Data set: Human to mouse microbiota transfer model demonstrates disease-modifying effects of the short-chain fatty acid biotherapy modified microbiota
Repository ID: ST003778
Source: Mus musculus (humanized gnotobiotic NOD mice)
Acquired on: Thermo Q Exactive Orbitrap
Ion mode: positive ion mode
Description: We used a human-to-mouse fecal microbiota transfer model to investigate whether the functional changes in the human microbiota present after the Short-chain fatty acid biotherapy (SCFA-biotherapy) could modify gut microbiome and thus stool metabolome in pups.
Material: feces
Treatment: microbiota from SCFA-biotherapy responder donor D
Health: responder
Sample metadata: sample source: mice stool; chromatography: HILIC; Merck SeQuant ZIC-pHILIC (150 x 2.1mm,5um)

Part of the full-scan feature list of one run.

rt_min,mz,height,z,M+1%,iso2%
3.22,536.1669,4.0e6,1,46,34
3.22,652.5527,2.3e6,1,57,-
3.22,551.3350,1.8e6,1,48,-
3.22,537.3210,1.6e6,-,-,-
3.22,608.5258,1.5e6,-,-,-
3.22,436.3223,1.3e6,-,-,-
3.22,614.5348,1.3e6,1,34,67
3.24,632.5257,5.1e6,1,48,-
3.24,473.3998,2.3e6,-,-,-
3.24,796.5952,1.6e6,-,-,-
3.24,654.5666,1.4e6,-,-,-
3.24,624.4644,1.1e6,-,-,-
3.25,591.4390,2.1e6,-,-,-
3.25,797.5990,1.4e6,-,-,-
3.25,554.3505,1.4e6,-,-,-
3.25,593.2773,1.3e6,-,-,-
3.27,602.4998,2.3e6,-,-,-
3.27,826.3713,1.5e6,1,36,-
3.27,585.4746,1.5e6,-,-,-
3.27,912.4086,1.2e6,1,56,-
3.28,556.5308,2.4e6,1,50,-
3.28,610.5489,2.3e6,1,48,-
3.28,628.5159,2.2e6,1,49,-
3.28,806.5694,1.7e6,1,66,-
3.28,460.4161,1.6e6,-,-,-
3.28,425.3781,1.5e6,-,-,-
3.28,618.5468,1.1e6,-,-,-
3.28,542.5158,1.1e6,-,-,-
3.30,413.3784,5.7e6,-,-,-
3.30,399.3631,2.0e6,-,-,-
3.30,435.3479,1.6e6,-,-,-
3.30,433.2860,1.6e6,-,-,-
3.30,151.0761,1.5e6,-,-,-
3.30,447.3481,1.5e6,-,-,-
3.30,644.5665,1.3e6,-,-,-
3.30,760.5864,1.3e6,1,76,-
3.30,460.3460,1.1e6,-,-,-
3.31,463.3795,4.8e6,-,-,-
3.31,497.3243,3.5e6,-,-,-
3.31,165.0911,2.9e6,-,-,-
3.31,638.5699,2.7e6,-,-,-
3.31,668.5480,1.8e6,-,-,-
3.31,570.5471,1.8e6,-,-,-
3.31,792.5919,1.7e6,1,58,-
3.31,450.3953,1.5e6,-,-,-
3.31,582.5105,1.3e6,-,-,-
3.31,626.4988,1.3e6,-,-,-
3.31,780.5509,1.2e6,-,-,-
3.31,447.3821,1.2e6,1,39,-
3.33,431.3532,2.7e6,-,-,-
3.33,782.5697,2.7e6,1,49,-
3.33,958.6473,1.8e6,-,-,-
3.33,346.2768,1.8e6,-,-,-
3.34,411.3628,4.4e6,-,-,-
3.34,415.3580,2.8e6,-,-,-
3.34,414.3817,2.0e6,1,24,-
3.34,427.3221,1.8e6,-,-,-
3.34,758.5678,1.6e6,1,61,-
3.36,427.3579,4.4e6,1,30,-
3.36,466.3901,3.7e6,1,35,-
3.36,338.3423,2.8e6,-,-,-
3.36,480.4061,2.1e6,-,-,-
3.36,313.2738,2.0e6,-,-,-
3.36,226.1808,2.0e6,-,-,-
3.36,419.3528,1.6e6,-,-,-
3.36,513.3177,1.4e6,-,-,-
3.36,391.3219,1.4e6,-,-,-
3.36,425.3427,1.2e6,-,-,-
3.36,457.3330,1.2e6,-,-,-
3.36,498.3271,1.1e6,-,-,-
3.37,403.2848,5.5e6,-,-,-
3.37,445.3685,5.3e6,1,35,-
3.37,422.3287,5.2e6,-,-,-
3.37,469.2937,4.6e6,-,-,-
3.37,511.3037,4.6e6,-,-,-
3.37,430.3774,4.3e6,1,18,-
3.37,493.2937,3.8e6,-,-,-
3.37,479.3734,2.3e6,1,40,-
3.37,464.4111,2.3e6,-,-,-
3.37,464.3791,2.0e6,-,-,-
3.37,573.4024,1.7e6,-,-,-
3.37,528.3322,1.7e6,-,-,-
3.37,462.3614,1.6e6,-,-,-
3.37,459.3477,1.6e6,-,-,-
3.37,409.3307,1.4e6,-,-,-
3.37,959.6505,1.3e6,1,49,-
3.37,417.3371,1.3e6,-,-,-
3.39,736.5898,5.3e6,1,44,29
3.39,327.2325,4.8e6,1,23,-
3.39,740.3336,2.1e6,-,-,-
3.39,401.3424,1.8e6,1,34,-
3.39,733.5761,1.7e6,-,-,-
3.39,443.3524,1.7e6,-,-,-
3.39,412.3662,1.7e6,-,-,-
3.39,405.3007,1.6e6,-,-,-
3.39,452.3742,1.5e6,-,-,-
3.39,385.3476,1.4e6,-,-,-
3.39,784.5853,1.4e6,-,-,-
3.40,374.3275,5.7e6,1,31,-
3.40,396.3116,3.9e6,-,-,-
3.40,357.3012,3.8e6,-,-,-
3.40,245.2269,2.7e6,-,-,-
3.40,485.2889,2.5e6,-,-,-
3.40,509.2915,1.9e6,-,-,-
3.40,441.3015,1.6e6,-,-,-
3.40,439.3214,1.1e6,-,-,-
3.42,423.3283,2.4e6,-,-,-
3.42,339.2895,2.3e6,-,-,-
3.42,471.2730,2.1e6,-,-,-
3.42,461.3638,1.9e6,-,-,-
3.42,732.5593,1.5e6,-,-,-
3.42,383.3317,1.5e6,-,-,-
3.42,404.2867,1.3e6,-,-,-
3.42,398.3272,1.3e6,-,-,-
3.42,574.4040,1.1e6,-,-,-
3.43,695.3078,5.2e6,1,48,-
3.43,362.2696,3.3e6,-,-,-
3.43,455.2786,3.0e6,-,-,-
3.43,536.2745,2.8e6,-,-,-
3.43,487.1938,1.7e6,1,43,-
3.43,441.3385,1.6e6,-,-,-
3.43,850.4791,1.5e6,-,-,-
3.43,401.2688,1.5e6,-,-,-
3.43,470.2966,1.4e6,-,-,-
3.43,311.2381,1.4e6,-,-,-
3.43,559.3863,1.3e6,-,-,-
3.43,494.2962,1.2e6,-,-,-
3.43,696.5448,1.2e6,-,-,-
3.43,365.2691,1.2e6,-,-,-
3.45,300.2625,4.7e6,-,-,-
3.45,377.2675,4.3e6,-,-,-
3.45,467.2775,2.9e6,-,-,-
3.45,329.2488,2.8e6,-,-,-
3.45,638.3024,2.6e6,-,-,-
3.45,411.1953,2.6e6,-,-,-
3.45,379.2848,2.0e6,-,-,-
3.45,364.2854,1.4e6,-,-,-
3.45,512.3049,1.2e6,-,-,-
3.45,413.3426,1.2e6,-,-,-
3.45,397.2158,1.2e6,-,-,-
3.46,654.2971,2.7e6,-,-,-
3.46,344.2803,2.3e6,-,-,-
3.46,321.2425,1.6e6,-,-,-
3.46,436.3067,1.2e6,-,-,-
3.48,219.1749,5.5e6,-,-,-
3.48,537.2867,5.1e6,-,-,-
3.48,388.3064,3.1e6,1,36,-
3.48,849.4748,3.0e6,-,-,-
3.48,579.3189,1.4e6,-,-,-
3.49,394.1687,5.4e6,1,23,-
3.49,312.2540,4.1e6,1,26,-
3.49,946.5294,3.3e6,1,60,-
3.49,562.3576,1.5e6,-,-,-
3.49,265.2534,1.5e6,-,-,-
3.49,397.3138,1.1e6,-,-,-
3.51,394.2942,5.1e6,1,33,-
3.51,326.3063,4.7e6,-,-,-
3.51,489.2795,4.4e6,-,-,-
3.51,231.1384,4.2e6,1,17,-
3.51,526.3152,3.0e6,-,-,-
3.51,380.1897,2.5e6,1,28,-
3.51,380.1530,1.8e6,-,-,-
3.51,288.2539,1.7e6,-,-,-
3.51,298.2739,1.6e6,-,-,-
3.51,485.1786,1.6e6,-,-,-
3.51,655.3007,1.4e6,-,-,-
3.51,380.2807,1.3e6,-,-,-
3.51,364.3427,1.1e6,-,-,-
3.52,525.3101,2.0e6,-,-,-
3.52,538.2895,1.8e6,-,-,-
3.54,569.3366,4.4e6,1,37,-
3.54,433.2420,3.2e6,-,-,-
3.54,328.3217,2.6e6,-,-,-
3.54,284.2671,2.5e6,-,-,-
3.54,294.2152,1.4e6,-,-,-
3.54,301.2167,1.4e6,-,-,-
3.54,301.2747,1.2e6,-,-,-
3.54,429.3393,1.2e6,-,-,-
3.54,366.1737,1.1e6,-,-,-
3.54,367.2846,1.1e6,-,-,-
3.55,568.2603,4.2e6,-,-,-
3.55,473.3275,1.4e6,-,-,-
3.55,335.2586,1.1e6,-,-,-
3.57,271.2276,2.4e6,-,-,-
3.57,378.2666,2.0e6,-,-,-
3.57,199.1699,2.0e6,-,-,-
3.57,343.2272,1.5e6,-,-,-
3.57,838.6731,1.3e6,-,-,-
3.57,660.5048,1.1e6,-,-,-
3.58,552.2668,5.6e6,1,32,-
3.58,376.2597,1.5e6,-,-,-
3.58,209.1542,1.4e6,-,-,-
3.58,680.9257,1.2e6,-,-,-
3.58,615.3398,1.2e6,-,-,-
3.58,571.3496,1.2e6,1,53,-
3.58,441.2623,1.2e6,-,-,-
3.60,597.3292,4.3e6,1,47,-
3.60,503.1895,2.3e6,1,29,-
3.60,322.2746,1.7e6,-,-,-
3.60,610.5439,1.4e6,-,-,-
3.60,544.2871,1.1e6,-,-,-
3.61,351.2531,5.1e6,-,-,-
3.61,304.2489,4.6e6,1,35,-
3.61,325.2936,3.5e6,-,-,-
3.61,328.2499,3.1e6,-,-,-
3.61,369.2636,2.0e6,-,-,-
3.61,325.2379,1.6e6,-,-,-
3.61,724.4512,1.6e6,2,86,-
3.61,371.2792,1.4e6,-,-,-
3.61,524.2765,1.3e6,-,-,-
3.61,404.3018,1.3e6,-,-,-
3.61,702.9391,1.2e6,-,-,-
3.61,417.2972,1.2e6,-,-,-
3.61,165.1279,1.2e6,-,-,-
3.61,577.3676,1.1e6,-,-,-
3.63,545.3349,5.3e6,1,35,-
3.63,109.1014,1.7e6,-,-,-
3.63,599.3422,1.4e6,-,-,-
3.63,179.1436,1.3e6,-,-,-
3.63,255.2325,1.1e6,-,-,-
3.63,694.5433,1.1e6,-,-,-
3.64,460.2449,2.7e6,-,-,-
3.64,275.2009,2.2e6,-,-,-
3.64,155.1071,1.7e6,-,-,-
3.66,300.2900,5.6e6,-,-,-
3.66,488.2400,5.1e6,1,34,-
3.66,261.2218,4.5e6,1,24,-
3.66,543.2823,3.4e6,-,-,-
3.66,384.1845,2.5e6,-,-,-
3.66,416.2158,1.8e6,-,-,-
3.66,173.1178,1.5e6,-,-,-
3.66,569.2635,1.1e6,-,-,-
3.67,364.1583,5.3e6,1,21,-
3.67,337.2367,2.8e6,-,-,-
3.67,177.0552,1.5e6,-,-,-
3.69,313.2380,5.2e6,1,20,-
3.69,555.2820,2.2e6,-,-,-
3.69,514.2915,2.2e6,-,-,-
3.69,514.3580,1.9e6,-,-,-
3.69,666.4590,1.5e6,1,47,-
3.69,563.3103,1.5e6,-,-,-
3.69,746.4642,1.4e6,-,-,-
3.69,446.2291,1.2e6,-,-,-
3.69,119.0859,1.2e6,-,-,-
3.69,313.2012,1.1e6,-,-,-
3.69,567.2812,1.1e6,-,-,-
3.69,243.2112,1.1e6,-,-,-
3.70,295.1917,2.5e6,-,-,-
3.70,636.4001,1.9e6,-,-,-
3.70,123.1171,1.8e6,-,-,-
3.70,680.5219,1.7e6,-,-,-
3.70,382.1686,1.7e6,-,-,-
3.70,768.4754,1.3e6,2,91,-
3.70,386.2907,1.2e6,-,-,-
3.70,488.9795,1.2e6,-,-,-
3.70,95.0859,1.1e6,-,-,-
3.70,513.2711,1.1e6,-,-,-
3.72,236.1134,3.8e6,-,-,-
3.72,399.1984,2.9e6,-,-,-
3.72,234.1579,2.7e6,-,-,-
3.72,352.2549,1.4e6,-,-,-
3.72,790.4906,1.3e6,-,-,-
3.73,410.1639,3.0e6,-,-,-
3.73,334.2964,2.0e6,-,-,-
3.73,501.3074,1.9e6,-,-,-
3.73,592.3725,1.8e6,-,-,-
3.73,548.3513,1.6e6,-,-,-
3.73,159.1384,1.3e6,-,-,-
3.73,223.0971,1.2e6,-,-,-
3.75,445.2894,2.2e6,-,-,-
3.75,559.3128,1.6e6,-,-,-
3.75,396.2750,1.3e6,-,-,-
3.75,602.3101,1.3e6,-,-,-
3.75,458.2286,1.3e6,-,-,-
3.75,510.2713,1.1e6,-,-,-
3.75,503.9895,1.1e6,-,-,-
3.75,527.2867,1.1e6,-,-,-
3.77,396.1480,4.8e6,1,20,-
3.77,557.2974,4.3e6,1,32,-
3.77,456.3198,2.7e6,-,-,-
3.77,702.4057,2.4e6,1,49,-
3.77,550.3417,1.8e6,1,42,-
3.77,277.1807,1.6e6,-,-,-
3.77,511.2562,1.4e6,-,-,-
3.77,269.2117,1.3e6,-,-,-
3.77,636.9006,1.3e6,-,-,-
3.78,482.2244,4.0e6,-,-,-
3.78,614.3863,1.4e6,-,-,-
3.78,392.2545,1.3e6,-,-,-
3.78,327.3091,1.2e6,-,-,-
3.78,647.5098,1.1e6,-,-,-
3.78,159.0657,1.1e6,-,-,-
3.78,135.1172,1.1e6,-,-,-
3.80,279.1590,4.2e6,-,-,-
3.80,498.2847,3.5e6,1,35,-
3.80,547.3500,3.2e6,-,-,-
3.80,149.0236,2.7e6,-,-,-
3.80,633.3535,2.6e6,-,-,-
3.80,287.2223,2.4e6,-,-,-
3.80,406.2959,1.7e6,-,-,-
3.80,551.3066,1.4e6,-,-,-
3.80,746.9655,1.3e6,-,-,-
3.81,658.4119,2.0e6,-,-,-
3.81,570.3563,1.9e6,-,-,-
3.83,541.2664,3.4e6,1,33,-
3.84,158.1544,2.5e6,-,-,-
3.84,296.2587,1.2e6,-,-,-
3.86,503.6549,1.5e6,-,-,-
3.86,476.2398,1.2e6,-,-,-
3.87,474.6381,1.2e6,-,-,-
3.89,319.1908,2.6e6,-,-,-
3.89,680.4228,1.8e6,-,-,-
3.90,524.3716,4.8e6,1,37,-
3.90,462.2603,4.8e6,1,37,-
3.90,228.1963,4.1e6,-,-,-
3.90,553.3403,2.3e6,-,-,-
3.90,358.2702,2.1e6,-,-,-
3.90,658.9135,1.3e6,-,-,-
3.92,480.3093,3.8e6,-,-,-
3.92,408.3119,2.2e6,-,-,-
3.92,414.1945,2.1e6,-,-,-
3.92,587.3064,1.6e6,-,-,-
3.92,286.2747,1.3e6,-,-,-
3.92,464.3135,1.2e6,-,-,-
3.93,151.0969,2.6e6,-,-,-
3.93,284.2954,2.4e6,-,-,-
3.93,474.3016,1.6e6,-,-,-
3.93,379.2463,1.2e6,-,-,-
3.95,378.2379,2.9e6,-,-,-
3.95,525.2722,2.1e6,-,-,-
3.95,431.3153,2.1e6,-,-,-
3.95,398.2750,1.7e6,-,-,-
3.95,517.3327,1.5e6,-,-,-
3.95,325.2742,1.5e6,-,-,-
3.95,358.1324,1.3e6,-,-,-
3.96,392.2188,2.2e6,-,-,-
3.96,406.2338,1.2e6,-,-,-
3.98,363.1657,5.2e6,-,-,-
3.98,561.2923,2.8e6,-,-,-
3.98,482.3243,1.8e6,-,-,-
3.98,303.2308,1.6e6,-,-,-
3.98,323.2585,1.5e6,-,-,-
3.98,217.1076,1.4e6,-,-,-
3.98,617.3641,1.2e6,-,-,-
3.98,487.2564,1.1e6,-,-,-
3.99,289.2380,2.1e6,-,-,-
3.99,476.2752,1.5e6,-,-,-
4.01,344.2566,2.4e6,-,-,-
4.01,408.2132,1.7e6,-,-,-
4.02,870.5208,1.5e6,-,-,-
4.02,504.3692,1.1e6,-,-,-
4.04,363.1950,5.6e6,1,14,-
4.04,234.1490,4.3e6,-,-,-
4.04,339.2534,2.2e6,-,-,-
4.04,233.1325,1.6e6,-,-,-
4.04,249.1490,1.2e6,-,-,-
4.04,343.2847,1.1e6,-,-,-
4.05,229.1441,4.0e6,-,-,-
4.05,412.1792,3.0e6,-,-,-
4.05,163.1333,2.5e6,-,-,-
4.05,518.3276,1.8e6,-,-,-
4.05,481.3125,1.3e6,-,-,-
4.05,436.2447,1.3e6,-,-,-
4.07,570.3621,2.3e6,-,-,-
4.07,485.2717,1.4e6,-,-,-
4.07,542.3255,1.3e6,-,-,-
4.07,283.2823,1.1e6,-,-,-
4.07,872.5398,1.1e6,-,-,-
4.08,348.2748,5.9e6,1,29,-
4.08,533.2963,5.5e6,-,-,-
4.08,568.3411,5.4e6,-,-,-
4.08,271.2275,2.4e6,-,-,-
4.08,253.2167,2.0e6,-,-,-
4.08,438.2983,1.7e6,-,-,-
4.08,264.1812,1.3e6,-,-,-
4.08,446.2298,1.2e6,-,-,-
4.08,345.1834,1.1e6,-,-,-
4.10,391.2858,1.9e6,-,-,-
4.11,478.2557,2.8e6,-,-,-
4.11,374.2295,2.5e6,-,-,-
4.11,503.2877,1.3e6,-,-,-
4.11,423.3279,1.2e6,-,-,-
4.13,333.2640,5.5e6,-,-,-
4.13,534.2981,2.1e6,-,-,-
4.13,319.2270,1.3e6,-,-,-
4.13,414.2598,1.3e6,-,-,-
4.13,378.3120,1.1e6,-,-,-
4.16,422.3111,3.6e6,-,-,-
4.16,411.3278,1.6e6,-,-,-
4.16,680.5191,1.5e6,-,-,-
4.16,341.2689,1.5e6,-,-,-
4.16,544.3422,1.4e6,-,-,-
4.16,489.2413,1.2e6,-,-,-
4.16,467.3034,1.1e6,-,-,-
4.17,482.3611,3.5e6,-,-,-
4.17,316.3214,3.2e6,-,-,-
4.17,216.1472,1.2e6,-,-,-
4.17,301.2935,1.2e6,-,-,-
4.19,653.3665,1.3e6,-,-,-
4.19,334.2674,1.2e6,-,-,-
